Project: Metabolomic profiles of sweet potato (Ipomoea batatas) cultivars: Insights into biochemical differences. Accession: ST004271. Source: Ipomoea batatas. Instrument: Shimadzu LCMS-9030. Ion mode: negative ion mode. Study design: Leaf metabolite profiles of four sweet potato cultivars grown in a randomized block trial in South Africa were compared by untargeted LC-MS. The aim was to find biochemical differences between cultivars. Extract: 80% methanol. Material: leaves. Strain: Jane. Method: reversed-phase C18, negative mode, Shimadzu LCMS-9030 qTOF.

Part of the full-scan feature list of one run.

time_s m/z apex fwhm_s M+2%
458 446.3604 3.2e3 3 -
458 481.9152 3.0e3 2 -
458 556.2067 2.2e3 2 -
458 482.0377 1.9e3 2 -
458 453.2822 1.5e3 10 -
458 557.0371 1.4e3 2 -
458 539.2167 1.3e3 12 -
458 555.6857 1.3e3 2 -
458 445.9373 1.1e3 2 -
458 651.2476 9.2e2 4 -
459 691.2609 1.9e3 19 -
459 481.9650 1.5e3 2 -
459 481.7343 1.4e3 2 -
459 555.8490 1.1e3 1 -
459 483.3634 1.0e3 4 -
459 565.1962 1.2e3 2 -
459 446.3394 9.3e2 1 -
459 482.1404 2.5e3 3 -
459 555.7936 1.7e3 2 -
459 481.5091 1.6e3 9 -
459 965.5355 1.6e3 4 -
459 556.4636 1.5e3 2 -
459 601.2171 1.2e3 13 -
459 479.3147 1.0e3 15 -
460 446.3719 1.3e3 2 -
460 445.3399 1.3e3 9 -
460 555.1198 2.5e3 1 -
460 481.2152 2.3e3 2 -
460 482.7238 2.2e3 3 20
460 482.8866 1.1e3 9 -
460 393.1723 1.1e3 16 -
460 635.1920 1.0e3 11 -
460 445.7163 1.0e3 2 -
460 482.5395 9.8e2 3 -
460 551.2588 3.2e3 9 -
460 445.4849 1.5e3 2 -
460 583.1889 2.5e3 13 -
460 481.6210 1.2e3 3 -
460 618.2365 1.1e3 11 -
460 446.3276 8.8e2 1 -
461 481.4855 2.3e3 4 -
461 466.1673 1.4e3 10 -
461 557.1772 1.2e3 2 -
461 482.0470 9.4e2 2 -
461 481.1843 1.9e3 2 -
461 482.1636 1.1e3 2 -
461 473.3069 9.8e2 7 -
461 482.0949 1.5e3 1 -
461 987.5176 1.2e3 7 -
461 555.1903 2.8e3 2 -
461 555.1202 2.4e3 2 -
461 555.5591 1.0e3 2 -
461 556.0514 1.0e3 3 -
461 481.8953 9.4e2 4 -
461 482.7023 9.0e2 2 -
461 584.3047 2.2e3 10 -
461 482.4598 1.5e3 1 -
462 481.3622 1.2e3 6 -
462 556.4491 1.0e3 3 -
462 556.0137 1.2e3 1 -
462 481.5030 9.9e2 1 -
462 482.4076 1.7e3 2 -
462 650.2917 1.5e3 9 -
462 481.9628 1.3e3 3 -
462 482.0045 1.2e3 2 -
462 445.3605 2.8e3 1 -
462 582.4366 2.4e3 2 -
462 598.3092 2.2e3 8 -
462 900.5531 1.1e3 12 -
462 584.1913 8.9e2 1 -
463 572.2931 1.4e3 8 -
463 481.3913 3.4e3 7 -
463 481.5408 1.0e3 1 -
463 549.4011 1.1e3 11 -
464 709.4834 1.3e3 11 -
464 445.3598 2.5e3 1 -
464 559.3123 9.9e2 4 -
464 481.5028 9.4e2 1 -
465 409.2363 3.4e3 16 -
465 838.4878 8.8e2 7 -
466 483.3916 1.3e3 2 -
466 607.2572 2.4e3 5 -
466 536.3896 1.2e3 6 -
466 886.4846 1.0e3 4 -
466 410.2400 9.4e2 15 -
466 299.2593 1.1e3 4 -
466 717.2766 9.3e2 8 -
466 615.2932 2.3e3 6 -
466 311.2020 1.1e3 6 -
467 457.3727 1.7e3 8 -
467 481.3607 9.4e2 3 -
467 581.4653 1.7e3 10 -
467 313.2382 1.0e3 3 -
467 608.2599 1.0e3 6 -
467 436.2556 1.3e3 7 -
467 481.3766 1.2e3 2 -
468 337.2058 3.1e3 5 -
468 582.4636 1.0e3 2 -
468 884.4876 9.1e2 4 -
468 547.4400 1.5e3 1 -
468 951.5012 9.7e2 4 -
468 582.4374 1.6e3 2 -
469 584.2311 1.6e3 10 -
469 582.1865 1.3e3 1 -
469 582.1484 1.2e3 7 -
469 449.6623 1.3e3 2 -
469 601.1861 3.1e3 13 -
469 651.2154 2.2e3 9 -
469 376.1308 1.7e3 6 -
469 531.1786 9.7e2 8 -
470 449.5972 1.7e3 10 -
470 547.4479 1.3e3 2 -
470 403.1643 2.1e3 6 -
470 517.2461 1.8e3 14 -
470 546.2332 1.1e3 14 -
470 384.1613 2.1e3 7 -
470 545.1831 1.7e3 12 -
470 602.1888 1.4e3 13 -
470 653.3026 1.3e3 6 -
470 375.1346 1.4e3 5 -
471 505.2108 3.5e3 15 -
471 448.0399 2.9e3 11 -
471 280.1714 2.8e3 2 -
471 447.8699 2.7e3 16 -
471 447.4483 2.4e3 3 -
471 447.4355 2.0e3 2 -
471 447.5465 2.0e3 4 -
471 985.4820 2.0e3 10 -
471 448.1455 1.8e3 9 -
471 447.8398 2.1e3 4 -
471 919.5011 2.0e3 9 -
471 447.7601 1.8e3 4 -
471 567.1547 1.3e3 9 -
471 421.4622 9.8e2 2 -
471 451.2565 8.9e2 3 -
471 448.0139 3.0e3 11 -
471 442.1672 1.5e3 7 -
471 507.2091 1.2e3 16 -
471 953.5151 9.5e2 8 -
471 448.6909 3.0e3 17 -
471 447.6208 2.3e3 8 -
471 587.1706 2.2e3 13 -
471 447.8996 2.1e3 4 -
471 615.1662 1.5e3 9 64
471 421.3374 1.5e3 3 -
471 530.1751 2.7e3 7 -
471 422.3273 1.2e3 3 -
472 448.6455 2.9e3 8 -
472 447.1798 2.1e3 2 -
472 447.1486 1.6e3 4 -
472 449.2240 1.5e3 17 -
472 448.9910 1.4e3 11 -
472 449.7151 1.4e3 9 -
472 588.1788 2.3e3 18 -
472 447.9922 2.2e3 9 -
472 567.2113 1.7e3 14 -
472 449.0553 1.7e3 18 -
472 449.6612 1.5e3 7 -
472 449.7482 1.2e3 1 -
472 421.9425 1.2e3 2 -
472 595.1834 1.1e3 13 -
472 569.1577 1.0e3 9 -
472 450.0355 9.3e2 9 -
472 448.5655 1.9e3 18 -
472 447.1319 1.5e3 3 -
472 563.1695 1.0e3 20 -
472 445.3291 9.8e2 2 -
473 447.9402 3.4e3 16 -
473 447.6371 2.0e3 16 -
473 448.1323 1.2e3 2 -
473 547.4414 1.1e3 1 -
473 422.1400 8.9e2 1 -
473 448.4126 2.8e3 10 -
473 447.5658 2.4e3 12 -
473 447.4354 2.1e3 5 -
473 449.3505 9.4e2 3 -
473 448.7657 2.6e3 9 -
473 448.7173 2.6e3 17 -
473 568.1512 1.5e3 8 -
473 865.4615 1.2e3 2 -
473 589.1812 1.1e3 18 -
473 280.1744 2.9e3 7 -
473 447.4482 2.1e3 5 -
473 893.4866 1.6e3 16 -
473 421.6234 1.5e3 1 -
473 450.1375 1.4e3 10 -
473 546.1739 1.3e3 8 -
473 448.4412 1.7e3 8 -
473 447.7917 1.3e3 3 -
474 449.3676 1.6e3 4 -
474 450.0687 1.2e3 16 -
474 581.1818 1.1e3 6 -
474 421.8981 1.1e3 7 -
474 422.1782 9.1e2 7 -
474 448.8226 2.3e3 16 -
474 422.3843 1.1e3 4 -
474 448.5131 2.7e3 18 -
474 449.1436 1.4e3 7 -
474 421.4754 9.5e2 3 -
474 422.3579 3.0e3 2 -
474 448.9631 1.7e3 1 -
474 421.7825 1.4e3 2 -
474 422.5881 9.8e2 6 -
475 421.5559 1.9e3 2 -
475 449.5663 1.2e3 15 -
475 421.9148 1.0e3 2 -
475 448.4672 1.7e3 4 -
475 515.3655 1.3e3 1 -
475 184.9809 9.3e2 3 -
475 450.0046 9.0e2 12 -
475 421.6979 1.1e3 3 -
475 449.7768 9.5e2 3 -
475 421.8549 1.4e3 3 -
476 280.2365 1.8e3 16 -
476 447.8397 1.3e3 1 -
476 598.3093 1.3e3 8 -
476 421.5007 1.0e3 3 -
476 509.2892 1.0e3 9 -
476 185.0219 2.1e3 16 -
476 421.9676 1.7e3 2 -
476 448.4869 1.4e3 11 -
476 421.5843 1.3e3 2 -
476 449.7589 1.7e3 1 -
476 421.8332 1.4e3 2 -
477 422.3451 2.2e3 3 -
477 421.7840 1.6e3 2 -
477 448.9391 1.2e3 5 -
477 422.5881 9.8e2 6 -
477 449.3581 1.6e3 2 -
477 448.6659 3.1e3 16 -
477 447.0897 9.1e2 2 -
478 447.4656 1.6e3 4 -
478 421.4629 2.0e3 3 -
478 960.6012 3.5e3 9 -
479 447.8999 1.4e3 2 -
479 381.1745 1.3e3 4 -
479 551.1776 1.1e3 15 -
479 421.3323 1.1e3 9 -
480 421.4301 9.1e2 6 -
480 410.1770 8.8e2 7 -
480 421.7899 1.3e3 2 -
480 447.7922 1.3e3 1 -
480 515.3505 9.6e2 5 -
480 913.5926 9.6e2 9 -
480 422.0861 9.5e2 2 -
480 421.9430 1.4e3 3 -
481 341.1990 3.1e3 8 -
481 421.8723 1.8e3 4 -
481 576.1781 1.2e3 11 -
481 381.2323 3.3e3 7 -
481 449.3867 1.7e3 3 -
481 489.2793 1.4e3 3 -
481 449.5434 1.3e3 4 -
481 531.1780 9.4e2 7 -
481 448.5905 2.7e3 17 -
481 449.6896 1.6e3 5 -
481 449.0214 1.6e3 19 -
481 136.8915 1.2e3 8 -
481 447.8528 3.4e3 3 -
481 448.7928 2.7e3 5 -
481 448.6451 2.6e3 5 -
481 134.8943 2.5e3 24 -
481 449.5998 1.7e3 5 -
481 421.5932 1.7e3 8 -
481 949.5678 1.4e3 11 -
481 445.3623 1.3e3 2 -
481 550.1755 1.3e3 7 -
481 449.7779 9.3e2 5 -
482 449.6309 1.6e3 17 -
482 421.8992 1.3e3 9 -
482 449.5169 1.1e3 18 -
482 951.5685 8.8e2 8 -
482 448.0148 3.5e3 5 -
482 447.7452 3.2e3 14 -
482 448.0878 3.0e3 2 -
482 447.9176 2.9e3 5 -
482 448.6187 2.8e3 17 -
482 447.8397 2.1e3 3 -
482 311.1689 1.9e3 8 -
482 449.0887 1.7e3 18 -
482 448.8863 1.6e3 7 -
482 532.2289 1.3e3 9 -
482 421.9676 1.0e3 3 -
482 448.1915 2.9e3 6 -
482 447.6693 2.8e3 17 -
482 461.2681 2.6e3 8 -
482 447.6209 2.2e3 5 -
482 449.1653 2.0e3 5 -
482 448.1456 1.7e3 5 -
482 349.2057 1.4e3 5 -
482 422.1798 1.2e3 7 -
482 450.1034 1.2e3 5 -
482 422.4092 1.0e3 2 -
482 448.8563 2.1e3 6 -
482 448.1320 1.2e3 2 -
482 421.6982 1.2e3 2 -
482 448.7404 2.8e3 17 -
482 448.1638 2.6e3 4 -
482 447.5662 2.0e3 3 -
482 422.0040 1.4e3 2 -
482 449.8044 9.4e2 4 -
483 448.9145 1.4e3 5 -
483 423.4638 1.1e3 4 -
483 423.0479 9.4e2 6 -
483 447.4965 2.3e3 4 -
483 422.7323 2.0e3 7 -
483 421.5364 1.7e3 7 -
483 184.9809 1.5e3 4 -
483 449.6613 1.3e3 8 -
483 422.5627 2.0e3 9 -
483 422.4861 1.5e3 10 -
483 409.3122 1.4e3 7 -
483 423.1495 1.1e3 7 -
483 421.8817 2.2e3 2 -
483 422.4602 1.9e3 9 -
483 422.6327 1.7e3 11 -
483 540.1364 1.6e3 9 52
483 447.4658 1.5e3 3 -
483 562.1634 1.4e3 12 -
483 421.6408 1.3e3 3 -
483 423.0188 1.2e3 9 -
483 421.7604 1.1e3 3 -
483 423.5711 9.8e2 7 -
484 422.1459 1.6e3 6 -
484 422.5886 1.6e3 8 -
484 422.6585 1.4e3 8 -
484 506.2144 1.3e3 24 -
484 265.1482 9.5e2 12 -
484 421.7448 2.7e3 5 -
484 422.3863 2.3e3 7 -
484 504.1593 1.7e3 9 -
484 422.5351 1.6e3 9 -
484 421.6093 1.3e3 3 -
484 422.5108 1.3e3 9 -
484 519.1680 1.1e3 9 -
484 303.2000 1.5e3 8 -
484 423.0542 1.3e3 2 -
484 449.7468 1.2e3 2 -
484 479.3030 1.0e3 2 -
484 423.1792 9.8e2 9 -
484 424.2449 2.9e3 9 -
484 447.9919 2.2e3 1 -
484 421.6700 2.0e3 7 -
484 479.1960 1.8e3 16 -
484 558.2148 1.1e3 12 -
484 421.6250 9.8e2 6 -
484 422.7934 1.2e3 10 -
484 423.1205 9.1e2 8 -
485 447.1748 2.7e3 2 -
485 421.5657 2.1e3 1 -
485 422.7053 1.9e3 7 -
485 423.0936 1.3e3 5 -
485 422.0530 1.6e3 6 -
485 447.6067 1.3e3 2 -
485 959.4671 1.2e3 18 -
485 422.1210 1.1e3 5 -
485 422.8228 9.1e2 6 -
485 421.9835 8.8e2 5 -
485 447.8874 2.1e3 3 -
485 421.8552 2.0e3 4 -
485 422.6800 1.8e3 6 -
485 422.6086 1.8e3 6 -
485 422.7605 1.5e3 9 -
485 482.2246 1.4e3 5 -
485 422.8492 1.1e3 2 -
486 480.2268 3.4e3 5 -
486 359.1539 1.0e3 4 -
486 448.2247 1.8e3 3 -
486 425.2525 1.5e3 2 -
486 575.1710 1.4e3 14 -
486 448.4407 1.3e3 2 -
486 422.9863 1.1e3 8 -
486 422.9530 1.0e3 9 -
486 447.7917 9.7e2 3 -
486 422.8748 9.2e2 3 -
486 422.3416 1.8e3 9 -
486 654.3060 1.5e3 5 -
486 625.1997 1.3e3 13 -
486 449.3677 9.0e2 3 -
486 447.6151 1.5e3 2 -
487 421.8187 1.8e3 2 -
487 421.6090 1.4e3 3 -
487 557.2117 2.8e3 14 -
487 447.8543 2.5e3 1 -
487 448.1546 1.7e3 3 -
487 448.1008 1.2e3 4 -
487 421.4130 1.1e3 2 -
487 421.4444 1.0e3 3 -
487 447.5604 1.3e3 2 -
487 447.8369 2.2e3 1 -
487 421.6399 1.5e3 1 -
487 421.4291 8.8e2 4 -
488 421.7606 2.1e3 1 -
488 421.8517 1.6e3 2 -
488 448.4079 1.4e3 5 -
488 447.9581 9.0e2 1 -
488 422.0139 9.6e2 4 -
488 932.5791 8.9e2 27 -
489 421.7839 1.8e3 1 -
489 447.4879 1.6e3 2 -
